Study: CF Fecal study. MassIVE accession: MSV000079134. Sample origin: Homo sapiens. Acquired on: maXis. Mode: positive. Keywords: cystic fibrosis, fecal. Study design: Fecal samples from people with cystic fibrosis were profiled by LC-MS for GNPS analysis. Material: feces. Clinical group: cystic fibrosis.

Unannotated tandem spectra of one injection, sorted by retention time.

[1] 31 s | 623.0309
289.9435 Th, 57; 331.9528 Th, 43; 351.9685 Th, 24; 352.9522 Th, 24; 353.9718 Th, 28; 393.9759 Th, 36; 413.9765 Th, 34; 415.9676 Th, 42; 455.9847 Th, 41; 475.9866 Th, 33; 477.9882 Th, 52; 540.0047 Th, 69; 558.0140 Th, 42; 623.0364 Th, 100

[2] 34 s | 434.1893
127.0861 Th, 3; 129.1385 Th, 3; 159.0597 Th, 4; 169.0973 Th, 11; 201.0701 Th, 11; 240.1699 Th, 3; 257.2041 Th, 4; 266.1012 Th, 3; 272.1431 Th, 3; 323.1549 Th, 4; 335.2547 Th, 6; 347.1599 Th, 3; 392.1819 Th, 3; 434.1893 Th, 100

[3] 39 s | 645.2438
259.0843 Th, 6; 481.1945 Th, 5; 523.1880 Th, 6; 583.2213 Th, 8; 625.2366 Th, 4; 643.2410 Th, 100; 645.2492 Th, 10

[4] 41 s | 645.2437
481.1839 Th, 5; 625.2227 Th, 8; 643.2413 Th, 100; 643.3153 Th, 9; 645.2434 Th, 10

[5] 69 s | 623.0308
221.1046 Th, 27; 287.9437 Th, 22; 311.9435 Th, 22; 331.9538 Th, 50; 393.9683 Th, 45; 413.9769 Th, 46; 415.9649 Th, 29; 455.9864 Th, 27; 475.9968 Th, 22; 477.9879 Th, 39; 540.0066 Th, 100; 541.0073 Th, 23; 558.0167 Th, 29; 623.0285 Th, 94

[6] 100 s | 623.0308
245.9324 Th, 13; 289.9434 Th, 19; 290.9343 Th, 14; 331.9515 Th, 13; 391.9837 Th, 18; 393.9718 Th, 17; 415.9742 Th, 37; 455.9864 Th, 29; 457.9898 Th, 17; 477.9874 Th, 22; 540.0110 Th, 54; 541.0182 Th, 14; 558.0084 Th, 27; 623.0294 Th, 100

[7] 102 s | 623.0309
247.9291 Th, 37; 269.9424 Th, 37; 289.9425 Th, 30; 290.9283 Th, 21; 309.9590 Th, 22; 331.9610 Th, 41; 393.9727 Th, 30; 413.9749 Th, 36; 455.9865 Th, 33; 475.9965 Th, 46; 477.9859 Th, 44; 540.0041 Th, 66; 558.0153 Th, 72; 623.0336 Th, 100

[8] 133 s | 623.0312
269.9360 Th, 21; 287.9429 Th, 19; 331.9548 Th, 39; 371.9589 Th, 24; 393.9781 Th, 24; 413.9756 Th, 37; 415.9755 Th, 20; 455.9832 Th, 41; 475.9961 Th, 27; 477.9839 Th, 28; 540.0052 Th, 74; 541.0070 Th, 23; 558.0161 Th, 52; 623.0289 Th, 100

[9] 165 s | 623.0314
203.0898 Th, 32; 206.9705 Th, 24; 248.9801 Th, 20; 267.9406 Th, 20; 329.9604 Th, 24; 331.9530 Th, 27; 393.9728 Th, 42; 413.9793 Th, 28; 455.9841 Th, 38; 475.9964 Th, 27; 477.9888 Th, 82; 540.0047 Th, 74; 558.0198 Th, 29; 623.0308 Th, 100

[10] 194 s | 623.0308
175.1179 Th, 27; 183.1105 Th, 29; 290.9264 Th, 14; 291.9765 Th, 15; 300.1592 Th, 15; 395.9566 Th, 14; 397.2050 Th, 16; 413.9741 Th, 22; 415.9725 Th, 25; 477.9900 Th, 20; 540.0071 Th, 42; 541.0074 Th, 16; 558.0170 Th, 17; 623.0314 Th, 100

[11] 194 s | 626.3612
101.0705 Th, 15; 158.0934 Th, 11; 175.1173 Th, 37; 183.1136 Th, 21; 203.0988 Th, 12; 211.1099 Th, 10; 271.1743 Th, 9; 300.1623 Th, 13; 339.1665 Th, 28; 381.2230 Th, 11; 397.2111 Th, 13; 623.0328 Th, 18; 624.0315 Th, 15; 626.3605 Th, 100

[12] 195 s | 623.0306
175.1237 Th, 13; 195.1302 Th, 17; 300.1524 Th, 30; 331.9584 Th, 19; 339.1660 Th, 31; 397.2105 Th, 46; 398.2116 Th, 17; 413.9799 Th, 13; 455.9926 Th, 12; 475.9905 Th, 13; 477.9854 Th, 22; 540.0073 Th, 63; 558.0138 Th, 16; 623.0324 Th, 100

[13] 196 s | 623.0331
126.0548 Th, 21; 158.0906 Th, 18; 197.1304 Th, 18; 203.1044 Th, 21; 300.1574 Th, 40; 331.9507 Th, 22; 339.1698 Th, 30; 393.9675 Th, 16; 397.2101 Th, 65; 398.2143 Th, 20; 477.9910 Th, 20; 540.0074 Th, 48; 558.0082 Th, 40; 623.0315 Th, 100

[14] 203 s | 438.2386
112.0368 Th, 17; 136.0736 Th, 12; 200.1395 Th, 9; 214.1219 Th, 9; 227.0996 Th, 13; 232.1117 Th, 10; 394.2522 Th, 10; 438.2375 Th, 100

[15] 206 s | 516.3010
126.0570 Th, 10; 129.0529 Th, 8; 133.0871 Th, 11; 203.0826 Th, 7; 215.1362 Th, 10; 302.1378 Th, 8; 349.1794 Th, 11; 399.2476 Th, 9; 455.2480 Th, 8; 496.0791 Th, 8; 499.2745 Th, 100; 500.2773 Th, 23; 501.2739 Th, 10; 516.3016 Th, 33

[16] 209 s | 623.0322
160.0730 Th, 21; 247.1259 Th, 25; 290.9247 Th, 41; 331.9541 Th, 26; 332.9378 Th, 22; 391.9789 Th, 31; 415.9775 Th, 29; 455.9879 Th, 45; 457.9834 Th, 22; 475.9940 Th, 31; 477.9862 Th, 62; 540.0067 Th, 75; 558.0177 Th, 43; 623.0282 Th, 100

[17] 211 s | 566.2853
295.0591 Th, 13; 321.0712 Th, 11; 325.0728 Th, 23; 361.0710 Th, 12; 379.0776 Th, 18; 391.0807 Th, 16; 427.0998 Th, 15; 428.1081 Th, 12; 445.1182 Th, 14; 499.1234 Th, 16; 511.1227 Th, 13; 529.1328 Th, 27; 547.1450 Th, 34; 566.2849 Th, 100

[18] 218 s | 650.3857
111.0437 Th, 9; 133.0859 Th, 20; 155.0691 Th, 18; 177.0547 Th, 11; 177.1131 Th, 9; 229.1520 Th, 10; 240.1336 Th, 29; 287.1550 Th, 12; 393.2074 Th, 12; 631.3538 Th, 85; 632.3520 Th, 18; 633.3602 Th, 21; 648.3787 Th, 100; 650.3882 Th, 35

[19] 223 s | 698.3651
175.1228 Th, 3; 677.3809 Th, 3; 695.4188 Th, 4; 698.3629 Th, 100

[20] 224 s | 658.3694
167.0849 Th, 3; 211.1124 Th, 3; 251.0997 Th, 5; 655.3578 Th, 3; 656.3624 Th, 3; 658.3683 Th, 100

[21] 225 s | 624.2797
130.0668 Th, 6; 132.1017 Th, 13; 227.1014 Th, 4; 234.1243 Th, 7; 247.1275 Th, 10; 260.0847 Th, 6; 262.1200 Th, 6; 359.1734 Th, 6; 391.1804 Th, 6; 392.1891 Th, 4; 455.9942 Th, 6; 477.9895 Th, 5; 540.0060 Th, 15; 622.0295 Th, 100

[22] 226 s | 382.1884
129.0587 Th, 7; 208.1044 Th, 8; 217.1037 Th, 7; 230.1133 Th, 12; 252.1296 Th, 8; 261.1313 Th, 7; 307.1634 Th, 7; 331.1726 Th, 8; 347.1632 Th, 12; 371.1951 Th, 29; 371.7007 Th, 12; 375.1921 Th, 7; 380.1829 Th, 8; 382.1899 Th, 100

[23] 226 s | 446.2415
185.1688 Th, 9; 199.1802 Th, 71; 200.1861 Th, 6; 201.1212 Th, 6; 219.1342 Th, 100; 220.1414 Th, 14; 227.1755 Th, 79; 228.1786 Th, 10; 231.1695 Th, 6; 326.2419 Th, 48; 327.2451 Th, 21; 332.2158 Th, 6; 427.2887 Th, 13; 428.2916 Th, 9

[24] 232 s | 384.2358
102.0677 Th, 15; 124.0825 Th, 12; 133.0862 Th, 84; 146.0933 Th, 20; 155.0999 Th, 59; 177.1122 Th, 100; 178.1207 Th, 9; 199.1262 Th, 31; 221.1372 Th, 26; 243.1494 Th, 8; 265.1624 Th, 10; 309.1918 Th, 11; 353.2145 Th, 7; 384.2327 Th, 8

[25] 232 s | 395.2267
133.0859 Th, 100; 144.0770 Th, 34; 155.0977 Th, 21; 166.0901 Th, 42; 177.1119 Th, 71; 188.1034 Th, 30; 199.1239 Th, 28; 210.1169 Th, 13; 221.1374 Th, 28; 232.1306 Th, 13; 243.1521 Th, 17; 254.1397 Th, 19; 384.2367 Th, 12; 395.2280 Th, 13

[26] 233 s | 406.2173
133.0864 Th, 9; 144.0769 Th, 25; 166.0899 Th, 23; 177.1121 Th, 19; 188.1025 Th, 14; 210.1170 Th, 17; 221.1367 Th, 7; 232.1276 Th, 18; 254.1429 Th, 10; 395.2241 Th, 25; 395.7321 Th, 14; 396.2303 Th, 11; 404.2081 Th, 8; 406.2187 Th, 100

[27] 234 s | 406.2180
102.0688 Th, 16; 124.0804 Th, 18; 133.0857 Th, 95; 146.0933 Th, 19; 155.0995 Th, 56; 168.1075 Th, 13; 177.1123 Th, 100; 190.1197 Th, 8; 199.1240 Th, 37; 221.1392 Th, 36; 243.1521 Th, 11; 265.1660 Th, 9; 309.1898 Th, 12; 406.2193 Th, 8

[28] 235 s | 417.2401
133.0863 Th, 89; 134.0896 Th, 15; 144.0772 Th, 32; 155.1002 Th, 17; 166.0908 Th, 43; 177.1117 Th, 100; 180.1021 Th, 29; 188.1038 Th, 59; 199.1257 Th, 29; 210.1171 Th, 36; 221.1393 Th, 33; 232.1302 Th, 18; 301.1546 Th, 41; 406.2450 Th, 18

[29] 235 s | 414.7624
102.0674 Th, 23; 133.0863 Th, 93; 144.0768 Th, 13; 155.0984 Th, 32; 166.0914 Th, 37; 177.1126 Th, 98; 188.1039 Th, 19; 199.1250 Th, 31; 210.1172 Th, 13; 221.1376 Th, 100; 243.1502 Th, 44; 265.1635 Th, 33; 406.2499 Th, 25; 406.7503 Th, 17

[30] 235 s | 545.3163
133.0856 Th, 100; 177.1116 Th, 31; 195.1217 Th, 43; 239.1492 Th, 22; 243.1230 Th, 21; 250.1426 Th, 19; 283.1765 Th, 22; 287.1491 Th, 28; 327.2029 Th, 29; 331.1746 Th, 24; 349.1821 Th, 19; 523.3021 Th, 18; 534.2925 Th, 21; 545.3162 Th, 56

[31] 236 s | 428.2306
133.0872 Th, 44; 144.0760 Th, 26; 166.0897 Th, 19; 177.1115 Th, 32; 180.0992 Th, 11; 188.1039 Th, 44; 199.1248 Th, 11; 210.1188 Th, 23; 221.1390 Th, 24; 232.1309 Th, 23; 254.1440 Th, 13; 417.2369 Th, 48; 417.7431 Th, 21; 428.2301 Th, 100

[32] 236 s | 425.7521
133.0861 Th, 67; 155.0982 Th, 22; 166.0895 Th, 28; 177.1118 Th, 66; 180.1019 Th, 100; 188.1031 Th, 32; 199.1255 Th, 30; 210.1159 Th, 29; 221.1389 Th, 26; 232.1308 Th, 29; 303.1711 Th, 88; 406.2468 Th, 35; 417.2403 Th, 80; 417.7358 Th, 28

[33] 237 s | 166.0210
99.0129 Th, 4; 108.0436 Th, 3; 124.0874 Th, 3; 133.0405 Th, 3; 134.0476 Th, 17; 135.0513 Th, 2; 137.0170 Th, 19; 138.0230 Th, 6; 166.0201 Th, 100

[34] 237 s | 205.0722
106.0665 Th, 21; 107.0735 Th, 13; 108.0793 Th, 28; 122.0606 Th, 29; 123.0657 Th, 7; 136.0761 Th, 100; 137.0145 Th, 6; 137.0783 Th, 13; 166.0200 Th, 26; 167.0206 Th, 5; 168.0121 Th, 6; 185.0641 Th, 7; 190.0474 Th, 12; 205.0724 Th, 48

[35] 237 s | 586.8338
133.0859 Th, 43; 177.1126 Th, 25; 195.1230 Th, 15; 261.1315 Th, 15; 393.2089 Th, 20; 437.2331 Th, 26; 567.3309 Th, 34; 567.8321 Th, 25; 575.8423 Th, 32; 576.3437 Th, 34; 578.3198 Th, 100; 578.8223 Th, 64; 579.3236 Th, 22; 586.8276 Th, 31

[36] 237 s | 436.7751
133.0863 Th, 100; 144.0776 Th, 13; 155.0993 Th, 32; 166.0895 Th, 16; 177.1122 Th, 96; 188.1035 Th, 16; 199.1258 Th, 44; 210.1155 Th, 21; 221.1387 Th, 61; 232.1292 Th, 13; 243.1507 Th, 33; 265.1643 Th, 22; 309.1905 Th, 14; 428.2601 Th, 39

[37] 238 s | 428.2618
102.0675 Th, 10; 124.0805 Th, 9; 133.0861 Th, 84; 134.0877 Th, 7; 146.0936 Th, 11; 155.0990 Th, 38; 156.1032 Th, 7; 168.1056 Th, 10; 177.1121 Th, 100; 199.1252 Th, 43; 221.1380 Th, 32; 243.1498 Th, 13; 265.1635 Th, 14; 393.2080 Th, 7

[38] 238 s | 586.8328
133.0867 Th, 100; 177.1131 Th, 47; 243.1228 Th, 25; 283.1743 Th, 29; 287.1510 Th, 25; 349.1830 Th, 26; 371.2246 Th, 35; 437.2328 Th, 26; 567.8350 Th, 26; 575.8420 Th, 27; 576.3444 Th, 45; 578.3229 Th, 82; 578.8218 Th, 41; 586.8257 Th, 51

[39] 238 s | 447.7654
124.0800 Th, 15; 133.0858 Th, 100; 144.0757 Th, 18; 155.0988 Th, 31; 166.0878 Th, 15; 177.1120 Th, 86; 188.1039 Th, 15; 199.1258 Th, 43; 221.1378 Th, 68; 232.1281 Th, 17; 243.1517 Th, 24; 428.2602 Th, 19; 439.2487 Th, 62; 439.7534 Th, 21

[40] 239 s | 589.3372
133.0860 Th, 100; 177.1114 Th, 77; 195.1215 Th, 25; 221.1372 Th, 23; 239.1497 Th, 30; 243.1226 Th, 27; 283.1739 Th, 26; 287.1486 Th, 38; 327.1998 Th, 22; 371.2309 Th, 23; 393.2036 Th, 22; 578.3225 Th, 28; 578.8231 Th, 49; 589.3347 Th, 99

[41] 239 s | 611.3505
133.0863 Th, 43; 177.1130 Th, 26; 217.1067 Th, 14; 305.1581 Th, 37; 349.1858 Th, 23; 393.2091 Th, 18; 437.2354 Th, 31; 600.3313 Th, 96; 600.8348 Th, 100; 601.3381 Th, 38; 601.8377 Th, 18; 608.3122 Th, 26; 608.8406 Th, 45; 609.3459 Th, 51

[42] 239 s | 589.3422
133.0865 Th, 100; 175.0947 Th, 18; 177.1116 Th, 40; 195.1211 Th, 22; 199.0969 Th, 25; 239.1481 Th, 28; 243.1214 Th, 21; 283.1734 Th, 29; 287.1500 Th, 15; 327.2017 Th, 21; 415.2534 Th, 20; 459.2813 Th, 17; 578.3159 Th, 16; 589.3413 Th, 55

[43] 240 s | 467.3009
133.0861 Th, 100; 155.0988 Th, 23; 166.0882 Th, 30; 177.1123 Th, 88; 188.1035 Th, 47; 210.1162 Th, 37; 221.1374 Th, 50; 232.1295 Th, 32; 254.1407 Th, 38; 450.2737 Th, 71; 458.7883 Th, 72; 459.2883 Th, 24; 461.2635 Th, 92; 461.7669 Th, 34

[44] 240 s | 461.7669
133.0862 Th, 90; 134.0885 Th, 18; 144.0770 Th, 38; 166.0905 Th, 26; 177.1123 Th, 100; 188.1021 Th, 60; 199.1243 Th, 47; 210.1151 Th, 36; 221.1382 Th, 51; 232.1321 Th, 28; 243.1521 Th, 31; 265.1653 Th, 19; 303.1684 Th, 27; 450.2726 Th, 18

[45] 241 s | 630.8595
133.0857 Th, 100; 177.1123 Th, 39; 195.1204 Th, 23; 261.1325 Th, 20; 393.2104 Th, 24; 611.8551 Th, 21; 619.8653 Th, 39; 620.3705 Th, 38; 622.3462 Th, 99; 622.8507 Th, 49; 623.3478 Th, 33; 628.3837 Th, 24; 628.8810 Th, 21; 630.8516 Th, 57

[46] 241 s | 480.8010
133.0862 Th, 100; 144.0767 Th, 12; 155.1003 Th, 22; 166.0900 Th, 17; 177.1128 Th, 83; 188.1031 Th, 21; 199.1259 Th, 28; 210.1163 Th, 20; 221.1384 Th, 60; 232.1297 Th, 18; 243.1508 Th, 34; 254.1415 Th, 14; 265.1645 Th, 22; 472.2855 Th, 24

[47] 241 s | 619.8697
133.0863 Th, 100; 175.0991 Th, 33; 177.1119 Th, 39; 261.1279 Th, 28; 266.1521 Th, 25; 283.1734 Th, 34; 349.1836 Th, 34; 393.2072 Th, 30; 415.2560 Th, 53; 481.2564 Th, 25; 540.0023 Th, 38; 611.3554 Th, 44; 611.8601 Th, 37; 619.8677 Th, 68

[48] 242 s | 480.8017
133.0860 Th, 100; 144.0780 Th, 13; 155.0989 Th, 14; 166.0892 Th, 13; 177.1124 Th, 85; 188.1024 Th, 18; 199.1247 Th, 32; 210.1167 Th, 15; 221.1389 Th, 67; 243.1521 Th, 26; 265.1660 Th, 13; 472.2870 Th, 16; 472.7898 Th, 12; 480.7992 Th, 18

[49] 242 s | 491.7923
102.0671 Th, 19; 133.0856 Th, 99; 155.0985 Th, 20; 177.1125 Th, 100; 199.1245 Th, 38; 210.1178 Th, 28; 221.1386 Th, 61; 254.1436 Th, 23; 265.1654 Th, 23; 472.2885 Th, 25; 480.8019 Th, 42; 483.2775 Th, 39; 483.7803 Th, 29; 491.7935 Th, 19

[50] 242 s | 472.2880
102.0675 Th, 15; 120.0795 Th, 15; 124.0804 Th, 13; 133.0859 Th, 100; 134.0900 Th, 13; 146.0948 Th, 19; 155.1000 Th, 37; 177.1127 Th, 88; 199.1267 Th, 41; 221.1382 Th, 77; 229.1546 Th, 65; 239.1483 Th, 12; 243.1505 Th, 27; 265.1651 Th, 12

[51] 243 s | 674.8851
133.0859 Th, 60; 177.1120 Th, 23; 349.1809 Th, 17; 655.3803 Th, 18; 655.8829 Th, 16; 663.8959 Th, 52; 664.3973 Th, 43; 664.8971 Th, 23; 666.3726 Th, 65; 666.8751 Th, 63; 667.3782 Th, 23; 672.4075 Th, 31; 672.9099 Th, 35; 674.8824 Th, 100

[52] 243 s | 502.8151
102.0678 Th, 13; 124.0808 Th, 13; 133.0862 Th, 89; 166.0897 Th, 26; 177.1127 Th, 100; 188.1026 Th, 21; 199.1245 Th, 25; 210.1171 Th, 14; 221.1389 Th, 84; 232.1300 Th, 18; 243.1512 Th, 21; 265.1631 Th, 26; 494.2981 Th, 35; 502.8131 Th, 21

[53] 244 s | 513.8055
133.0864 Th, 79; 177.1125 Th, 65; 188.1027 Th, 23; 210.1166 Th, 26; 221.1384 Th, 33; 232.1302 Th, 20; 254.1428 Th, 31; 494.2991 Th, 23; 502.8137 Th, 80; 503.3147 Th, 25; 505.2911 Th, 100; 505.7937 Th, 52; 511.3280 Th, 24; 513.8044 Th, 69

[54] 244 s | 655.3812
113.0598 Th, 21; 133.0867 Th, 84; 177.1118 Th, 69; 221.1398 Th, 25; 239.1498 Th, 28; 283.1756 Th, 28; 287.1492 Th, 29; 327.2002 Th, 28; 331.1764 Th, 24; 459.2827 Th, 21; 644.8648 Th, 32; 652.8724 Th, 29; 653.3725 Th, 38; 655.3736 Th, 100

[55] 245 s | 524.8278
102.0681 Th, 17; 133.0869 Th, 97; 166.0905 Th, 18; 177.1124 Th, 100; 188.1028 Th, 14; 199.1263 Th, 25; 210.1159 Th, 22; 221.1388 Th, 56; 232.1302 Th, 15; 243.1513 Th, 23; 254.1424 Th, 14; 265.1647 Th, 25; 516.3142 Th, 15; 524.8264 Th, 30

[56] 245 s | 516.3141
102.0676 Th, 9; 124.0804 Th, 15; 133.0862 Th, 74; 146.0933 Th, 6; 155.0993 Th, 29; 168.1076 Th, 6; 175.0962 Th, 6; 177.1126 Th, 100; 178.1159 Th, 7; 199.1260 Th, 47; 221.1383 Th, 61; 243.1522 Th, 22; 265.1639 Th, 19; 309.1913 Th, 11

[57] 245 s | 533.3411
133.0860 Th, 85; 177.1125 Th, 67; 188.1036 Th, 18; 221.1388 Th, 34; 254.1438 Th, 23; 295.6922 Th, 19; 516.3105 Th, 30; 516.8132 Th, 21; 524.8268 Th, 100; 525.3279 Th, 45; 525.8317 Th, 21; 527.3041 Th, 85; 527.8052 Th, 46; 533.3380 Th, 61

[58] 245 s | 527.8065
124.0796 Th, 13; 133.0859 Th, 100; 155.0996 Th, 21; 166.0912 Th, 16; 177.1124 Th, 76; 188.1031 Th, 34; 199.1255 Th, 23; 210.1159 Th, 20; 221.1395 Th, 36; 232.1282 Th, 29; 254.1420 Th, 20; 265.1642 Th, 28; 276.1555 Th, 18; 309.1884 Th, 17

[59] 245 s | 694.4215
133.0857 Th, 100; 177.1128 Th, 47; 199.0965 Th, 25; 349.1823 Th, 22; 437.2330 Th, 31; 481.2598 Th, 34; 525.2891 Th, 21; 569.3162 Th, 23; 685.9045 Th, 56; 686.4099 Th, 50; 686.9088 Th, 25; 688.3837 Th, 59; 688.8839 Th, 29; 694.4191 Th, 77

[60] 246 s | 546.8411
102.0673 Th, 17; 124.0801 Th, 19; 133.0861 Th, 100; 166.0893 Th, 26; 177.1128 Th, 88; 188.1031 Th, 16; 199.1254 Th, 22; 210.1145 Th, 18; 221.1391 Th, 66; 232.1292 Th, 19; 243.1522 Th, 27; 265.1646 Th, 25; 538.3231 Th, 21; 546.8406 Th, 43

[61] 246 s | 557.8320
133.0862 Th, 57; 177.1125 Th, 47; 210.1165 Th, 12; 221.1384 Th, 18; 232.1286 Th, 17; 254.1426 Th, 21; 546.8408 Th, 63; 547.3416 Th, 35; 549.3186 Th, 72; 549.8185 Th, 33; 550.3201 Th, 12; 555.3536 Th, 37; 555.8528 Th, 25; 557.8320 Th, 100

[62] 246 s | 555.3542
102.0679 Th, 12; 133.0864 Th, 72; 177.1128 Th, 54; 210.1163 Th, 14; 221.1390 Th, 20; 232.1294 Th, 24; 254.1434 Th, 14; 276.1560 Th, 13; 546.8406 Th, 100; 547.3418 Th, 36; 547.8470 Th, 14; 549.3189 Th, 60; 549.8180 Th, 27; 555.3533 Th, 85

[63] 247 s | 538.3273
102.0681 Th, 11; 124.0814 Th, 12; 133.0867 Th, 68; 134.0902 Th, 8; 155.1005 Th, 28; 175.0970 Th, 7; 177.1128 Th, 100; 199.1252 Th, 43; 221.1388 Th, 68; 222.1419 Th, 8; 243.1521 Th, 30; 265.1648 Th, 28; 309.1934 Th, 10; 535.8150 Th, 9

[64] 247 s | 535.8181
102.0673 Th, 21; 124.0808 Th, 9; 133.0865 Th, 84; 146.0933 Th, 8; 155.0987 Th, 27; 175.0971 Th, 10; 177.1127 Th, 100; 199.1262 Th, 34; 221.1385 Th, 54; 243.1502 Th, 36; 265.1647 Th, 33; 287.1718 Th, 7; 353.2115 Th, 9; 527.3037 Th, 8

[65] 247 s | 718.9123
133.0854 Th, 100; 155.0695 Th, 16; 177.1111 Th, 32; 199.0934 Th, 14; 305.1573 Th, 14; 437.2389 Th, 15; 481.2610 Th, 13; 707.9257 Th, 24; 708.4226 Th, 18; 710.3993 Th, 41; 710.8994 Th, 21; 716.4339 Th, 33; 716.9358 Th, 16; 718.9088 Th, 46

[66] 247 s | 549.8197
102.0675 Th, 11; 124.0811 Th, 18; 133.0865 Th, 100; 166.0886 Th, 14; 177.1125 Th, 75; 188.1031 Th, 23; 199.1257 Th, 18; 210.1161 Th, 32; 221.1396 Th, 54; 232.1290 Th, 37; 254.1416 Th, 15; 276.1573 Th, 12; 309.1869 Th, 15; 547.3471 Th, 14

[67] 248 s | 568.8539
102.0683 Th, 15; 124.0805 Th, 14; 133.0868 Th, 100; 155.1011 Th, 12; 177.1132 Th, 72; 199.1242 Th, 18; 210.1171 Th, 16; 221.1391 Th, 36; 232.1310 Th, 20; 254.1422 Th, 26; 265.1646 Th, 24; 295.6923 Th, 19; 560.3426 Th, 15; 568.8543 Th, 33

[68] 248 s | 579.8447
133.0863 Th, 55; 144.0771 Th, 10; 166.0897 Th, 10; 177.1126 Th, 38; 221.1383 Th, 13; 298.1686 Th, 10; 568.8550 Th, 43; 569.3536 Th, 31; 569.8581 Th, 10; 571.3303 Th, 45; 571.8309 Th, 30; 577.3690 Th, 32; 577.8682 Th, 29; 579.8430 Th, 100

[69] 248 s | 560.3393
102.0685 Th, 12; 124.0802 Th, 14; 133.0866 Th, 100; 146.0929 Th, 10; 155.0985 Th, 20; 177.1126 Th, 94; 178.1160 Th, 9; 199.1249 Th, 38; 221.1385 Th, 80; 243.1524 Th, 41; 265.1649 Th, 29; 309.1909 Th, 11; 557.8314 Th, 21; 558.3325 Th, 14

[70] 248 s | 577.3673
124.0819 Th, 18; 133.0860 Th, 78; 166.0895 Th, 11; 177.1127 Th, 43; 221.1393 Th, 25; 254.1416 Th, 15; 295.6908 Th, 12; 560.3412 Th, 17; 568.8533 Th, 84; 569.3566 Th, 39; 569.8574 Th, 17; 571.3326 Th, 54; 571.8303 Th, 28; 577.3668 Th, 100

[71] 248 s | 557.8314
124.0814 Th, 13; 133.0861 Th, 64; 146.0937 Th, 13; 155.0992 Th, 31; 177.1117 Th, 100; 199.1251 Th, 43; 221.1389 Th, 70; 243.1520 Th, 52; 265.1650 Th, 26; 309.1899 Th, 15; 397.2442 Th, 11; 549.3169 Th, 15; 555.3533 Th, 12; 557.8299 Th, 14

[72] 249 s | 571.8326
133.0867 Th, 100; 134.0888 Th, 17; 144.0768 Th, 15; 166.0899 Th, 14; 177.1127 Th, 65; 178.1159 Th, 16; 188.1038 Th, 27; 199.1262 Th, 19; 210.1156 Th, 15; 221.1386 Th, 44; 232.1308 Th, 13; 243.1515 Th, 15; 254.1427 Th, 16; 568.8553 Th, 15

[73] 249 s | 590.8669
124.0809 Th, 20; 133.0859 Th, 100; 177.1126 Th, 70; 188.1029 Th, 12; 199.1260 Th, 25; 221.1387 Th, 45; 232.1285 Th, 16; 243.1517 Th, 16; 265.1661 Th, 24; 276.1542 Th, 11; 295.6917 Th, 18; 317.7043 Th, 11; 582.3527 Th, 13; 590.8650 Th, 39

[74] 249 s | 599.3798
102.0671 Th, 14; 124.0811 Th, 20; 133.0858 Th, 72; 144.0759 Th, 15; 177.1129 Th, 62; 221.1388 Th, 18; 254.1418 Th, 13; 582.3482 Th, 12; 590.8658 Th, 85; 591.3660 Th, 44; 591.8709 Th, 19; 593.3436 Th, 44; 593.8442 Th, 21; 599.3790 Th, 100

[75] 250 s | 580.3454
102.0671 Th, 23; 124.0814 Th, 18; 133.0862 Th, 100; 146.0945 Th, 13; 155.0994 Th, 16; 177.1123 Th, 92; 199.1254 Th, 54; 221.1381 Th, 89; 243.1519 Th, 36; 265.1639 Th, 48; 287.1777 Th, 11; 309.1923 Th, 17; 578.3258 Th, 11; 580.3494 Th, 11

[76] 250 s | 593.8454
102.0678 Th, 14; 133.0861 Th, 100; 177.1120 Th, 99; 210.1176 Th, 20; 221.1373 Th, 44; 232.1286 Th, 23; 243.1519 Th, 19; 254.1433 Th, 23; 265.1640 Th, 35; 276.1558 Th, 17; 296.1915 Th, 14; 307.1156 Th, 14; 590.8631 Th, 22; 591.3672 Th, 27

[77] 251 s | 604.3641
102.0677 Th, 14; 124.0805 Th, 14; 133.0866 Th, 100; 146.0942 Th, 12; 155.0997 Th, 11; 177.1127 Th, 89; 178.1157 Th, 13; 199.1256 Th, 23; 221.1367 Th, 49; 243.1522 Th, 61; 265.1634 Th, 25; 309.1895 Th, 13; 601.8566 Th, 17; 602.3568 Th, 13

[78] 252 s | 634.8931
102.0672 Th, 33; 124.0806 Th, 19; 131.0698 Th, 20; 133.0868 Th, 100; 155.0997 Th, 20; 177.1131 Th, 99; 212.1327 Th, 12; 221.1392 Th, 54; 232.1273 Th, 14; 243.1509 Th, 19; 252.1689 Th, 16; 265.1663 Th, 20; 276.1541 Th, 14; 634.8921 Th, 26

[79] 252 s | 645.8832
133.0860 Th, 63; 144.0775 Th, 26; 166.0910 Th, 16; 177.1114 Th, 43; 221.1370 Th, 29; 634.8904 Th, 38; 635.3930 Th, 32; 635.8929 Th, 14; 637.3729 Th, 33; 637.8704 Th, 33; 638.3704 Th, 13; 643.4032 Th, 65; 643.9050 Th, 62; 645.8823 Th, 100

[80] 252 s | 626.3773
102.0684 Th, 24; 133.0871 Th, 86; 155.1001 Th, 21; 177.1120 Th, 100; 199.1258 Th, 44; 221.1393 Th, 54; 243.1499 Th, 47; 265.1631 Th, 44; 287.1770 Th, 25; 309.1946 Th, 17; 397.2415 Th, 17; 623.8694 Th, 28; 624.3694 Th, 27; 624.8672 Th, 28

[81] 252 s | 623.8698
124.0816 Th, 7; 133.0864 Th, 37; 155.1000 Th, 9; 177.1126 Th, 21; 199.1240 Th, 14; 221.1382 Th, 19; 243.1532 Th, 10; 265.1668 Th, 10; 287.1757 Th, 7; 540.0079 Th, 10; 621.3882 Th, 6; 621.8913 Th, 9; 622.0281 Th, 100; 623.8656 Th, 16

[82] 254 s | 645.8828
102.0684 Th, 32; 124.0814 Th, 22; 133.0856 Th, 52; 144.0793 Th, 11; 175.0980 Th, 15; 177.1115 Th, 46; 199.1248 Th, 18; 221.1398 Th, 34; 243.1555 Th, 16; 265.1662 Th, 24; 309.1908 Th, 24; 333.0636 Th, 100; 643.4056 Th, 15; 645.8847 Th, 19

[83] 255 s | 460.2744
102.0680 Th, 22; 124.0813 Th, 20; 133.0868 Th, 92; 144.0745 Th, 11; 146.0931 Th, 28; 155.0989 Th, 44; 168.1081 Th, 18; 177.1119 Th, 100; 178.1145 Th, 16; 199.1238 Th, 26; 221.1382 Th, 20; 243.1521 Th, 11; 254.1443 Th, 12; 265.1646 Th, 10

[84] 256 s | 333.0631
228.0921 Th, 5; 297.2753 Th, 9; 331.2354 Th, 6; 333.0627 Th, 100

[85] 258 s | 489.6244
102.0662 Th, 31; 120.0799 Th, 11; 124.0813 Th, 20; 133.0869 Th, 89; 146.0940 Th, 18; 155.0998 Th, 50; 166.0907 Th, 17; 177.1128 Th, 100; 190.1199 Th, 11; 199.1256 Th, 25; 221.1373 Th, 35; 243.1698 Th, 95; 244.1731 Th, 12; 265.1646 Th, 19

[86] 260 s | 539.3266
124.0827 Th, 16; 133.0859 Th, 100; 144.0753 Th, 19; 155.0994 Th, 15; 166.0896 Th, 40; 177.1121 Th, 97; 178.1128 Th, 19; 188.1033 Th, 14; 199.1248 Th, 32; 221.1380 Th, 33; 243.1511 Th, 26; 252.1684 Th, 15; 254.1461 Th, 20; 265.1614 Th, 19

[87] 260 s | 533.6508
124.0806 Th, 13; 133.0864 Th, 100; 144.0760 Th, 18; 146.0943 Th, 12; 155.0986 Th, 46; 161.1192 Th, 11; 166.0928 Th, 13; 177.1122 Th, 87; 188.1027 Th, 16; 199.1258 Th, 48; 221.1381 Th, 43; 243.1513 Th, 20; 265.1640 Th, 26; 309.1908 Th, 12

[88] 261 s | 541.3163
102.0688 Th, 22; 133.0863 Th, 100; 146.0937 Th, 17; 155.0992 Th, 29; 166.0893 Th, 21; 177.1124 Th, 86; 188.1041 Th, 16; 199.1249 Th, 54; 210.1174 Th, 14; 221.1375 Th, 51; 232.1282 Th, 27; 243.1507 Th, 74; 254.1437 Th, 26; 265.1650 Th, 21

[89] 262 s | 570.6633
102.0686 Th, 27; 124.0803 Th, 23; 133.0858 Th, 83; 144.0768 Th, 21; 155.1009 Th, 32; 166.0907 Th, 25; 177.1129 Th, 100; 188.1018 Th, 27; 199.1256 Th, 43; 210.1172 Th, 26; 221.1374 Th, 62; 232.1295 Th, 20; 243.1499 Th, 62; 353.2101 Th, 19

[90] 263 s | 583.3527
102.0667 Th, 19; 117.0898 Th, 14; 124.0796 Th, 19; 133.0862 Th, 96; 144.0758 Th, 17; 146.0940 Th, 17; 155.0990 Th, 24; 166.0906 Th, 14; 177.1120 Th, 100; 188.1020 Th, 16; 199.1249 Th, 28; 221.1377 Th, 43; 265.1657 Th, 36; 343.1647 Th, 74

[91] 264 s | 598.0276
102.0672 Th, 21; 124.0819 Th, 15; 133.0862 Th, 92; 134.0921 Th, 16; 144.0739 Th, 17; 146.0947 Th, 20; 155.0999 Th, 16; 177.1118 Th, 100; 178.1136 Th, 17; 199.1254 Th, 32; 210.1181 Th, 17; 221.1379 Th, 44; 243.1526 Th, 27; 265.1656 Th, 20
